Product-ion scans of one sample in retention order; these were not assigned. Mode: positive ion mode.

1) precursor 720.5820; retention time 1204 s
mz,intensity
184.0739,999
185.0774,265
186.0782,113

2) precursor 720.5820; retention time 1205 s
mz,intensity
184.0481,999
185.0402,317
186.0235,123

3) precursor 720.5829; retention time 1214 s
mz,intensity
184.0740,999
185.0776,263
186.0783,103

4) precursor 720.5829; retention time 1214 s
mz,intensity
184.0313,999
185.0256,279
186.0453,117
677.6196,30

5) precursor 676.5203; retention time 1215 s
mz,intensity
95.0858,31
97.1013,30
109.1013,27
121.1013,35
135.1170,31
137.1327,22
184.0730,24
219.2102,23
237.2218,23
238.2255,31
266.2842,52
267.2874,77
268.2915,42
285.2986,22
308.2963,23
311.2587,611
312.2623,999
313.2650,595
364.2626,82
365.2643,93
366.2687,84
535.5092,98

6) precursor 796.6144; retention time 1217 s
mz,intensity
184.0073,999
185.0308,213
186.0391,55
612.5445,37
613.5115,39
655.5666,32
735.5507,22
736.5443,213
737.5655,122
753.5020,144
796.6216,85

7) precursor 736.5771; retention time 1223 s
mz,intensity
184.0739,999
185.0774,248
186.0782,102

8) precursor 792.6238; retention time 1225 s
mz,intensity
184.0949,194
605.7716,55
606.5881,57
607.6886,371
609.8840,22
619.7278,32
650.2959,28
651.5878,997
732.8223,49
733.6406,323
734.6071,999
749.3874,70
774.7172,135

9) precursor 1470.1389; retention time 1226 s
mz,intensity
733.9507,49
734.6280,543
735.6083,999
736.6130,541
748.5789,84
749.6155,150
750.6491,72
917.7482,24
918.7603,57
919.6873,47
1411.1268,45

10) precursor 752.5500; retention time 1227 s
mz,intensity
361.4128,50
362.3321,114
363.3649,84
364.3334,717
365.2997,999
366.2761,424
387.3668,252
388.3304,446
389.3680,438
390.3295,227
391.3416,376
392.3586,196
611.6367,106
629.5668,22
693.6224,63
709.4812,151
734.5959,481

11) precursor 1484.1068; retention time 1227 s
mz,intensity
681.4093,31
709.6815,937
712.5775,323
733.7662,190
734.6373,78
735.8408,241
736.8221,177
737.6563,536
739.6324,109
740.5851,187
745.7427,53
748.7570,240
749.5813,916
750.5373,322
763.6683,162
780.7058,172
880.1919,24
918.7736,377
984.6324,293
989.6951,497
1064.9088,293
1113.1655,999
1117.0558,245
1117.9456,181
1156.8425,114

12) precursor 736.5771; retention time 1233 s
mz,intensity
184.0739,999
185.0775,258
186.0782,114

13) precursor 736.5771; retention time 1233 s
mz,intensity
184.0134,999
185.0250,319
186.0980,118

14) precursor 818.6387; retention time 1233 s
mz,intensity
183.9924,914
480.5351,53
578.4048,98
633.5574,45
677.5728,104
760.5356,999

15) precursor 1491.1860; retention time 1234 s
mz,intensity
714.7972,26
731.5725,561
732.6342,563
745.6223,23
746.7380,20
760.6017,834
761.6229,620
774.6865,86
775.6730,70
942.6511,74
943.6969,916
944.7094,999
1433.0812,26

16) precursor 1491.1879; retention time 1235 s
mz,intensity
713.6049,23
730.6483,62
731.5876,532
745.5665,36
760.5668,847
761.6235,31
774.7111,68
942.2599,48
943.5768,999
944.2223,21

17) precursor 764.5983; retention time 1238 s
mz,intensity
125.0000,21
184.0739,999
185.0775,462
186.0783,481
187.0817,97

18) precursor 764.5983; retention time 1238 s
mz,intensity
184.0460,999
185.0576,579
186.0680,514
187.0391,123
187.9544,28

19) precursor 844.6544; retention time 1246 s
mz,intensity
184.0731,101
478.4677,25
578.4866,21
659.6585,294
784.6296,29
785.9434,103
786.6770,999
787.4856,27

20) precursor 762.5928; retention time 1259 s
mz,intensity
184.0739,999
185.0775,222
186.0782,80

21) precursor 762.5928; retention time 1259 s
mz,intensity
184.0454,999
185.0578,210
186.1115,67
441.3326,28
480.3898,22
506.2390,82
718.5923,22
719.5931,50

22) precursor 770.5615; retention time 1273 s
mz,intensity
184.0721,358
627.6721,93
628.6793,161
629.6387,999
726.6282,28

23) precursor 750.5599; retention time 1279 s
mz,intensity
146.9822,41
164.0087,21
184.0737,999
185.0774,248
186.0781,78
626.5217,21

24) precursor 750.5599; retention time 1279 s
mz,intensity
184.0199,999
185.0184,154
186.0324,60
359.3085,29
364.3201,103
387.2635,68
392.2798,223
604.6779,32
607.5220,29
608.6304,26
609.6187,40
625.5280,218
626.6214,251
651.7265,25
663.3704,281
706.5147,272
707.4841,175
732.5899,56

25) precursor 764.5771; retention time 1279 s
mz,intensity
184.0502,26
280.3488,30
361.3575,65
378.3438,999
387.3356,562
404.3710,230
623.6118,35
663.4977,41
746.6411,180

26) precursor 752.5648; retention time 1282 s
mz,intensity
184.0947,22
363.2579,360
364.2524,181
389.3464,148
390.2751,999
611.5336,649
693.4021,33
709.4997,34
734.5231,203

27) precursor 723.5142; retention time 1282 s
mz,intensity
120.9667,288
146.9823,655
171.9401,52
184.0740,874
185.0774,350
186.0784,436
187.0825,131
206.0525,50
217.8998,66
290.7583,59
323.9972,68
429.3592,56
441.1309,61
441.2355,63
449.1232,53
551.3188,98
552.6698,56
577.5209,421
587.5142,68
599.5028,486
603.5379,954
607.3898,63
608.3964,90
625.5192,999
657.9378,55
664.4610,113
680.4713,93
685.0855,55

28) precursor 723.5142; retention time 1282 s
mz,intensity
184.0554,138
185.1610,95
186.1549,31
577.6384,28
598.7011,33
599.5770,609
600.5217,23
603.6275,105
608.4964,43
625.5428,999
663.5989,88
664.4888,457
679.6345,21
680.5975,85
705.7138,72
706.6068,125

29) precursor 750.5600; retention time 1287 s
mz,intensity
184.0738,999
185.0773,252
186.0779,109
707.4963,29

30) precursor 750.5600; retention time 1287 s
mz,intensity
184.0550,999
185.0147,300
186.0895,99
266.2591,45
294.3528,41
364.3087,170
390.2940,119
392.3906,261
401.4834,67
462.4601,99
470.4320,52
603.7978,75
604.6613,47
608.9348,34
609.7543,150
610.4709,48
622.2392,56
625.7363,31
626.5906,249
627.6634,32
630.6057,35
663.5436,404
706.5317,191
707.6486,294
708.3271,31
721.0645,137
728.8812,41
732.5186,86

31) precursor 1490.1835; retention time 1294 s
mz,intensity
720.6431,98
744.6816,766
745.6998,999
746.7029,684
758.7397,95
759.7026,127
760.7893,74
770.7222,82
784.6183,23
927.6356,81
928.7314,77
929.7776,46
1430.2018,25
1431.3232,74

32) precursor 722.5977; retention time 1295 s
mz,intensity
184.0739,999
184.0977,27
185.0775,282
186.0783,110

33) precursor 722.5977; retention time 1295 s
mz,intensity
184.0582,999
185.0420,334
186.0554,122

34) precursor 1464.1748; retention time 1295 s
mz,intensity
720.5955,999
734.5995,104
744.5967,659
745.4074,21
758.5944,123
903.6754,68
927.6115,83
1405.1001,50

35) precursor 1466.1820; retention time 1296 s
mz,intensity
720.6183,999
721.6522,772
722.6627,398
734.6501,129
735.6376,85
736.7299,40
744.6442,269
745.6123,528
746.6191,755
758.6176,63
759.6556,96
760.6597,133
903.8309,84
904.7959,22
927.6630,41
928.7177,69
929.6842,72
1406.3394,38
1407.2814,91

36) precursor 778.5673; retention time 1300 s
mz,intensity
294.3444,41
385.3242,241
386.3390,410
387.3290,266
389.3818,202
390.3347,493
392.3664,740
393.3503,999
394.3114,490
394.9230,21
637.6245,75
734.5416,21
735.6620,47
759.6552,82
760.6450,399

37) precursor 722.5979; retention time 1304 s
mz,intensity
184.0740,999
185.0775,285
186.0784,123

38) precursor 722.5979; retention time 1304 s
mz,intensity
184.0311,999
185.0460,292
186.0681,138
705.5629,32

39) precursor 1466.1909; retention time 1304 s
mz,intensity
720.5458,862
721.3809,23
734.5909,102
746.5735,999
760.6422,130
903.6038,67
929.6694,69
1407.2394,53

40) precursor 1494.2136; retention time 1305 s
mz,intensity
746.6699,662
747.6696,999
748.6499,531
760.7468,82
761.6937,140
762.7134,79
929.5531,42
930.7345,94
931.6984,60
1435.2792,60

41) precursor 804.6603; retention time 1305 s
mz,intensity
184.0775,118
185.1107,56
385.2659,55
386.4377,52
387.3281,123
390.3731,198
392.2735,59
415.3921,70
418.4054,185
419.4810,377
420.4362,250
464.4599,79
510.3704,63
550.2930,59
605.6082,277
619.6467,925
621.6444,64
641.8537,73
663.6833,940
664.6975,129
680.8566,47
745.5068,999
746.6513,601
761.4880,817
762.6240,138
769.3183,129
774.9537,48
786.5812,164

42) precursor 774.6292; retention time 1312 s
mz,intensity
184.1070,999
185.1295,196
186.1065,51
731.5687,116

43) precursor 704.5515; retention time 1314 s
mz,intensity
97.1011,28
103.1323,27
122.1049,42
124.9384,61
135.1174,29
137.1325,32
184.0741,159
197.9605,25
266.2845,103
267.2880,156
268.2917,77
287.2382,42
308.2959,45
313.2734,58
314.2774,68
339.2903,638
340.2936,999
341.2966,726
364.2622,92
365.2666,122
366.2701,90
370.8129,26
522.3358,28
537.8308,28
551.6271,26
586.2202,28
592.5000,25
685.1469,25

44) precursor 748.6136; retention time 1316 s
mz,intensity
184.0741,999
184.0946,24
185.0776,251
186.0784,106

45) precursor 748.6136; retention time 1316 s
mz,intensity
184.0338,999
185.0259,246
185.9998,92

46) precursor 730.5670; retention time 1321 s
mz,intensity
95.0854,35
97.1015,23
184.0740,239
204.9593,27
266.2592,22
292.2996,71
293.3042,77
294.3073,31
324.0079,23
339.2903,641
340.2937,999
341.2626,21
341.2962,626
390.2769,111
391.2813,104
392.2833,75
525.4885,29
583.1083,23
602.7917,21
645.0227,20

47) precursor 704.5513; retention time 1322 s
mz,intensity
95.0856,48
96.0889,27
97.1013,62
111.1173,48
121.1015,29
135.1169,27
156.1753,25
184.0738,132
266.2578,27
266.2842,110
267.2875,70
311.2605,118
312.2612,156
313.2651,82
339.2906,521
340.2939,999
341.2971,609
364.2630,57
365.2668,102
365.8037,31
366.2685,58
412.7894,27
429.8746,26
465.0679,26
530.3667,25
563.5416,72
627.2916,28
692.5775,28

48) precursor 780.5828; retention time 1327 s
mz,intensity
294.3529,31
387.3279,275
388.3536,464
389.3427,327
392.3688,758
393.3304,999
394.3254,550
639.6247,216
720.8476,36
721.5964,500
737.5740,178
761.7930,76
762.6495,459

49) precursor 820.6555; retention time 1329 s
mz,intensity
184.0609,114
634.9217,30
635.7381,108
636.5926,25
679.1310,58
679.7410,125
760.6898,174
761.5745,747
762.5994,999
776.6514,25
777.5691,43
802.7212,59

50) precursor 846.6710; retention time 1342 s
mz,intensity
661.5980,999
705.6332,439
786.6550,22
788.0327,76
788.6417,370

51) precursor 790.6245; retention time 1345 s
mz,intensity
184.0653,999
185.0715,204
186.1221,49
506.4283,24
746.5447,30
747.6431,37

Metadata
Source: Homo sapiens
Instrument: LTQ Orbitrap Velos
Time: 48 h
Material: cells
Strain: HEK293T
Treatment: viral protein ORF3a plasmid
Title: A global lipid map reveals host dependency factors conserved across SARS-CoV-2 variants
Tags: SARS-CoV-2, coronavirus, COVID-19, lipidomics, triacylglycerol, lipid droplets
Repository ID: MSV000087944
